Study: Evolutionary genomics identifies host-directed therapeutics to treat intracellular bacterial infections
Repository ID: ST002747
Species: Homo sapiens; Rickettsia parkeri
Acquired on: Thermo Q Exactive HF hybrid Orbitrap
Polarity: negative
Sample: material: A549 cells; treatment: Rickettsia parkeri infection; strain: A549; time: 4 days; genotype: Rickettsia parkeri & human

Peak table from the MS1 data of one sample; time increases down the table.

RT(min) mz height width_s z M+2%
7.49 180.929 6.3e5 12 - -
7.49 374.906 6.2e5 10 - -
7.49 725.876 4.9e5 10 - -
7.49 894.842 4.5e5 10 - -
7.49 376.904 2.4e5 11 - -
7.49 554.904 1.8e5 9 - -
7.49 113.233 1.7e5 12 - -
7.49 452.748 1.7e5 8 - -
7.49 130.231 1.1e5 2 - -
7.49 520.691 1.1e5 5 - -
7.50 248.891 6.9e5 5 - -
7.50 316.848 4.5e5 5 - -
7.51 68.996 3.3e5 18 - -
7.52 80.543 9.5e4 5 - -
7.53 622.892 1.2e6 10 - -
7.53 758.867 1.1e6 12 1 -
7.53 860.848 1.1e6 11 1 -
7.53 79.237 5.4e5 12 - -
7.53 79.239 3.8e5 12 - -
7.53 65.434 2.7e5 7 - -
7.53 96.236 2.5e5 11 - -
7.53 113.231 2.1e5 12 - -
7.53 65.435 1.6e5 12 - -
7.54 62.240 7.0e5 12 - -
7.54 826.855 5.9e5 11 - -
7.54 62.242 4.7e5 12 - -
7.54 84.991 4.4e5 13 - -
7.54 96.234 3.1e5 11 - -
7.54 759.368 3.1e5 5 2 -
7.54 793.363 2.4e5 3 2 -
7.54 116.035 1.4e5 3 - -
7.54 72.988 1.3e5 14 - -
7.54 130.228 1.4e5 9 - -
7.55 895.843 1.2e5 4 - -
7.56 386.940 8.6e5 12 - -
7.56 657.889 5.5e5 12 - -
7.56 827.356 2.7e5 11 - -
7.58 827.857 1.5e5 4 - -
7.59 657.387 3.1e5 11 - -
7.59 225.061 1.2e5 5 - -
7.60 182.977 4.9e5 15 - -
7.60 691.882 3.0e5 10 - -
7.60 861.350 2.8e5 4 - -
7.61 181.018 6.0e5 4 - -
7.61 268.104 3.0e5 5 - -
7.61 82.972 1.5e5 4 - -
7.61 93.008 1.0e5 9 - -
7.61 248.892 5.2e5 3 - -
7.61 316.850 2.8e5 3 - -
7.61 385.075 2.6e5 3 - -
7.61 157.012 2.3e5 13 - -
7.61 759.869 1.5e5 5 - -
7.61 453.100 1.4e5 5 - -
7.64 725.374 3.7e5 12 - -
7.65 222.098 7.5e5 5 - -
7.67 113.325 3.9e5 2 - -
7.67 112.648 3.8e5 2 - -
7.67 827.856 1.1e5 3 - -
7.69 316.041 9.2e4 2 - -
7.71 112.993 6.9e5 13 - -
7.71 248.976 2.6e5 3 - -
7.71 180.982 2.3e5 9 - -
7.71 90.988 1.6e5 11 - -
7.73 793.362 2.1e5 20 - -
7.74 248.892 4.9e5 9 - -
7.74 316.849 3.3e5 8 - -
7.74 895.343 1.7e5 12 - -
7.75 691.881 1.9e5 12 - -
7.75 384.791 1.8e5 7 - -
7.75 384.906 1.6e5 5 - -
7.75 316.041 1.0e5 5 - -
7.76 112.992 1.0e6 5 - -
7.76 248.945 3.5e5 12 - -
7.76 68.996 2.5e5 3 - -
7.76 623.393 2.3e5 12 - -
7.76 72.988 1.2e5 5 - -
7.78 113.325 2.2e5 2 - -
7.80 112.978 7.1e5 4 - -
7.82 248.885 4.9e5 6 - -
7.82 316.840 3.8e5 6 - -
7.82 112.648 3.6e5 4 - -
7.82 187.109 1.9e5 8 - -
7.82 128.959 9.3e4 2 - -
7.82 104.921 9.2e4 3 - -
7.83 196.023 4.0e5 8 - -
7.83 278.115 3.6e5 5 - -
7.83 316.969 2.1e5 3 - -
7.83 130.228 1.2e5 7 - -
7.83 399.985 1.2e5 6 - -
7.83 67.988 1.2e5 6 - -
7.83 249.032 6.4e5 13 - -
7.83 317.051 4.3e5 13 - -
7.83 248.976 3.7e5 5 - -
7.83 264.010 2.4e5 8 - -
7.83 201.054 2.0e5 6 - -
7.83 346.102 1.9e5 4 - -
7.83 554.904 1.5e5 9 - -
7.83 113.233 1.5e5 13 - -
7.83 453.098 1.3e5 7 - -
7.83 414.089 1.2e5 3 - -
7.83 255.096 1.2e5 5 - -
7.84 68.996 2.5e5 8 - -
7.85 452.743 1.1e5 8 - -
7.85 249.029 3.9e5 6 - -
7.85 331.998 1.7e5 8 - -
7.85 188.000 1.5e5 5 - -
7.85 385.070 1.3e5 4 - -
7.86 227.077 1.1e6 7 1 -
7.86 179.056 7.1e5 6 - -
7.86 124.007 6.1e5 7 - -
7.87 174.041 3.2e5 6 - -
7.87 97.012 1.7e5 4 - -
7.88 225.062 7.7e5 5 - -
7.89 128.035 9.8e5 9 - -
7.89 217.119 4.2e5 3 - -
7.89 191.995 2.1e5 8 - -
7.90 113.325 3.7e5 3 - -
7.90 133.067 2.3e5 10 - -
7.90 285.107 1.8e5 3 - -
7.93 180.930 2.1e5 3 - -
7.93 181.020 2.1e5 3 - -
7.93 259.130 1.4e5 3 - -
7.94 326.903 4.6e5 9 - -
7.94 266.989 2.1e5 5 - -
7.94 334.976 9.6e4 2 - -
7.95 241.081 1.4e5 3 - -
7.95 100.905 1.0e5 3 - -
7.96 125.900 1.1e5 6 - -
7.96 173.093 8.1e5 3 1 -
7.96 123.902 2.5e5 6 - -
7.96 510.881 1.1e5 9 - -
7.97 394.891 7.4e5 7 - -
7.97 199.001 4.8e5 6 1 -
7.97 399.273 2.3e5 3 1 -
7.97 598.854 1.4e5 6 - -
7.97 166.975 1.4e5 5 - -
7.97 442.894 1.3e5 11 - -
7.98 666.841 9.4e4 5 - -
7.99 530.866 1.8e5 7 1 -
7.99 258.146 3.7e5 3 1 -
7.99 113.009 2.9e5 2 - -
8.00 360.178 9.5e4 3 - -
8.01 441.053 1.0e5 3 - -
8.01 136.863 1.2e6 7 - -
8.01 259.130 6.6e5 3 1 -
8.01 305.079 3.9e5 3 1 5
8.01 102.949 1.8e5 5 - -
8.01 138.860 1.5e5 7 - -
8.01 373.066 1.2e5 3 - -
8.02 126.905 7.6e5 10 - -
8.02 384.862 1.1e5 6 - -
8.03 462.878 2.3e5 7 - -
8.03 112.982 1.2e5 8 - -
8.05 88.040 4.6e5 1 - -
8.05 278.115 1.1e5 5 - -
8.07 285.107 2.4e5 4 1 -
8.07 402.012 1.2e5 3 - -
8.07 108.012 8.9e5 3 - -
8.07 130.062 7.8e5 3 1 -
8.07 203.017 7.3e5 6 1 -
8.07 261.029 7.0e5 3 1 -
8.07 176.000 4.5e5 3 - -
8.07 198.050 4.5e5 3 - -
8.07 245.114 3.6e5 5 1 -
8.07 227.077 2.8e5 6 - -
8.07 156.028 2.5e5 3 - -
8.07 173.093 2.1e5 3 - -
8.07 187.109 2.1e5 2 - -
8.07 334.024 1.5e5 3 - -
8.07 266.037 1.5e5 3 - -
8.08 235.076 3.2e5 3 - -
8.08 349.102 2.4e5 3 - -
8.08 202.089 1.3e5 3 - -
8.08 276.102 1.0e5 3 - -
8.09 88.040 1.3e6 3 1 -
8.09 159.047 1.1e6 4 1 79
8.09 258.146 8.0e5 3 1 -
8.09 281.114 8.0e5 3 1 -
8.09 113.024 5.6e5 2 1 -
8.09 105.019 1.1e5 5 - -
8.09 390.902 1.0e5 13 3 -
8.10 89.024 1.1e6 9 - -
8.10 130.051 1.0e6 3 1 -
8.10 115.004 2.5e5 3 - -
8.10 370.115 2.0e5 3 - -
8.10 322.914 1.9e5 11 - -
8.10 420.118 1.5e5 3 - -
8.10 177.034 1.5e5 3 - -
8.10 367.096 1.3e5 3 - -
8.10 68.996 1.2e5 38 - -
8.10 416.176 1.1e5 3 - -
8.10 413.157 1.1e5 3 - -
8.10 308.099 9.9e4 3 - -
8.10 277.993 9.7e5 3 1 -
8.10 61.988 9.2e5 5 - -
8.10 215.104 8.3e5 4 1 -
8.10 185.093 8.0e5 3 1 -
8.10 425.091 6.8e5 3 1 -
8.10 233.971 5.4e5 4 - -
8.10 140.986 5.2e5 4 - -
8.10 287.052 5.1e5 3 1 -
8.10 403.165 4.6e5 3 1 -
8.10 211.082 4.3e5 3 - -
8.10 187.942 3.8e5 4 - -
8.10 165.022 3.6e5 5 - -
8.10 232.931 3.4e5 3 1 -
8.10 98.907 3.3e5 14 - -
8.10 324.054 3.3e5 3 1 -
8.10 179.056 3.2e5 5 - -
8.10 134.047 2.9e5 11 - -
8.10 225.062 2.8e5 5 - -
8.10 283.051 2.2e5 4 - -
8.10 274.974 2.0e5 3 - -
8.10 374.109 2.0e5 3 - -
8.10 94.995 2.0e5 7 - -
8.10 229.937 1.9e5 3 - -
8.10 282.043 1.8e5 3 - -
8.10 190.984 1.8e5 4 - -
8.10 144.992 1.7e5 7 - -
8.10 321.035 1.7e5 3 - -
8.10 111.020 1.6e5 4 - -
8.10 328.048 1.6e5 4 - -
8.10 234.994 1.6e5 3 - -
8.10 128.959 1.5e5 38 - -
8.10 89.276 1.3e5 3 - -
8.10 508.939 1.2e5 6 3 -
8.10 280.032 1.1e5 3 - -
8.10 257.088 1.1e5 2 - -
8.10 120.012 1.0e5 3 - -
8.10 371.090 1.0e5 3 - -
8.10 89.278 1.0e5 3 - -
8.10 143.035 9.7e4 4 - -
8.10 285.051 9.6e4 3 - -
8.10 271.091 9.2e4 3 - -
8.11 347.075 1.2e6 3 1 31
8.11 164.957 3.5e5 14 - -
8.11 196.073 3.1e5 2 1 -
8.11 374.094 3.0e5 3 1 -
8.11 447.136 3.0e5 3 1 -
8.11 304.977 2.8e5 5 - -
8.11 113.009 2.0e5 3 - -
8.11 154.965 2.0e5 2 - -
8.11 230.115 1.8e5 2 - -
8.11 440.952 1.8e5 6 - -
8.11 232.944 1.7e5 14 - -
8.11 274.141 1.5e5 3 - -
8.11 400.146 1.4e5 3 - -
8.11 176.037 1.1e5 6 - -
8.11 172.958 9.7e4 5 - -
8.11 149.045 9.7e4 4 - -
8.11 103.920 9.5e4 3 - -
8.11 400.857 9.4e4 9 - -
8.12 89.024 1.2e6 9 - -
8.12 372.964 2.6e5 5 - -
8.12 262.087 1.3e5 2 - -
8.12 244.130 6.8e5 3 1 -
8.12 129.976 4.1e5 11 - -
8.12 90.988 2.5e5 4 - -
8.12 112.964 1.9e5 4 - -
8.12 267.146 1.8e5 3 - -
8.12 254.926 1.6e5 15 - -
8.12 100.905 1.2e5 8 - -
8.12 101.024 1.2e5 66 - -
8.12 228.958 1.0e5 6 - -
8.13 226.961 3.0e5 7 - -
8.13 405.236 2.2e5 4 1 -
8.13 395.207 9.5e4 4 - -
8.14 82.972 1.7e5 40 - -
8.16 80.975 4.0e5 20 - -
8.16 325.065 3.4e5 2 1 -
8.16 215.033 1.5e5 9 - -
8.16 217.048 1.0e5 6 - -
8.16 285.073 1.6e5 2 - -
8.16 146.966 1.3e5 6 - -
8.16 393.053 9.8e4 3 - -
8.18 126.881 2.3e5 3 - -
8.18 128.878 1.4e5 5 - -
8.18 242.078 9.1e4 2 - -
8.19 91.019 2.3e5 3 - -
8.19 258.916 4.0e5 8 1 13
8.19 332.869 1.1e5 8 - -
8.20 126.905 8.0e5 17 - -
8.20 180.900 4.4e5 5 - -
8.20 170.871 4.3e5 5 - -
8.20 160.842 3.0e5 5 - -
8.20 172.868 2.7e5 5 - -
8.20 164.836 1.0e5 4 - -
8.20 264.882 9.5e4 8 - -
8.21 239.077 2.2e5 3 1 -
8.21 90.988 2.1e5 3 - -
8.21 91.020 1.6e5 2 - -
8.21 136.910 1.5e5 5 - -
8.21 182.897 1.2e5 5 - -
8.21 113.009 9.3e4 3 - -
8.21 118.051 1.1e6 1 - -
8.22 275.054 3.8e5 3 1 30
8.23 207.947 5.1e5 4 - -
8.23 91.019 2.3e5 2 - -
8.23 322.013 9.5e4 4 - -
8.23 244.130 3.1e5 3 1 -
8.23 209.944 1.7e5 4 - -
8.23 358.135 1.4e5 2 - -
8.23 195.044 1.2e5 3 - -
8.24 327.005 9.3e5 3 1 28
8.24 61.988 6.9e5 3 - -
8.24 337.034 4.9e5 3 1 7
8.24 217.976 4.5e5 4 - -
8.24 74.025 4.0e5 3 - -
8.24 203.029 2.9e5 3 - -
8.24 238.010 2.5e5 4 - -
8.24 176.009 2.5e5 4 - -
8.24 254.026 2.3e5 4 - -
8.24 173.093 2.1e5 3 - -
8.24 410.087 1.8e5 3 - -
8.24 291.028 1.6e5 3 - -
8.24 331.969 1.2e5 5 - -
8.24 216.028 1.0e5 3 - -
8.24 263.071 9.3e4 3 - -
8.25 170.991 1.3e6 3 1 -
8.25 258.979 3.0e5 2 1 -
8.25 316.151 2.3e5 3 1 -
8.25 263.981 2.1e5 4 - -
8.25 115.004 2.1e5 3 - -
8.25 327.079 1.9e5 3 - -
8.25 405.021 1.6e5 3 - -
8.25 230.043 1.3e5 3 - -
8.25 72.009 1.1e5 3 - -
8.25 215.949 1.1e5 3 - -
8.25 127.001 9.1e4 4 - -
8.26 430.157 1.2e6 3 1 4
8.26 252.025 2.1e5 3 - -
8.26 308.125 1.0e5 3 - -
8.26 501.194 9.2e4 3 - -
8.26 243.924 5.8e5 5 1 61
8.26 171.077 3.6e5 3 1 -
8.26 289.068 3.5e5 3 1 -
8.26 193.065 1.7e5 3 - -
8.26 418.112 1.7e5 3 1 22
8.27 357.104 1.0e6 3 1 2
8.27 89.024 9.2e5 3 - -
8.27 374.094 7.8e5 3 1 -
8.27 267.099 2.5e5 3 1 -
8.27 425.091 1.8e5 3 - -
8.27 311.099 1.7e5 3 - -
8.27 423.091 1.3e5 3 - -
8.29 138.971 2.0e5 2 - -
8.30 78.959 6.3e5 7 - -
8.30 178.973 2.7e5 9 - -
8.33 256.991 1.0e5 3 - -
8.33 159.077 1.0e6 4 1 -
8.33 309.109 5.4e5 4 1 -
8.33 210.910 1.2e5 7 - -
8.33 289.027 1.1e5 4 - -
8.34 213.011 3.0e5 5 1 39
8.34 245.021 1.0e5 4 - -
8.35 178.037 2.2e5 5 - -
8.35 61.988 7.6e5 2 - -
8.36 295.093 6.7e5 4 1 -
8.36 91.020 2.5e5 10 - -
8.36 179.030 1.8e5 5 - -
8.37 143.046 2.9e5 5 1 -
8.37 80.975 4.1e5 40 - -
8.37 236.077 1.8e5 2 - -
8.37 201.894 1.3e5 3 - -
8.37 173.093 1.1e5 3 - -
8.38 61.988 1.1e6 7 - -
8.38 126.905 7.1e5 2 - -
8.38 187.942 3.5e5 6 - -
8.38 232.931 3.2e5 4 - -
8.38 209.926 2.9e5 3 - -
8.38 287.942 1.4e5 3 - -
8.38 260.958 1.3e5 2 - -
8.38 126.881 1.2e5 4 - -
8.38 173.949 1.1e5 3 - -
8.38 211.923 9.4e4 3 - -
8.39 219.955 9.9e5 4 1 3
8.39 199.897 2.3e5 3 - -
8.39 359.194 1.9e5 2 1 -
8.39 229.937 1.4e5 6 - -
8.39 245.114 6.0e5 3 1 -
8.40 267.099 2.3e5 3 1 -
8.41 211.001 1.6e5 4 - -
8.42 179.056 1.3e5 6 - -
8.42 221.066 9.3e4 3 - -
8.42 244.130 4.8e5 3 1 -
8.42 496.129 4.8e5 3 1 4
8.42 382.136 2.4e5 3 1 -
8.42 126.881 1.9e5 3 - -
8.42 480.112 1.2e5 4 1 -
8.42 281.088 1.2e5 3 - -
8.42 482.060 1.2e5 4 1 -
8.44 387.115 3.9e5 3 1 3
8.44 404.105 1.7e5 3 1 -
8.44 241.011 1.5e5 4 - -
8.44 290.088 1.1e5 8 - -
8.45 377.086 4.2e5 3 1 33
8.45 160.061 1.3e5 3 - -
8.45 196.028 1.0e5 3 - -
8.46 308.125 2.6e5 3 1 -
8.46 231.099 1.0e5 3 - -
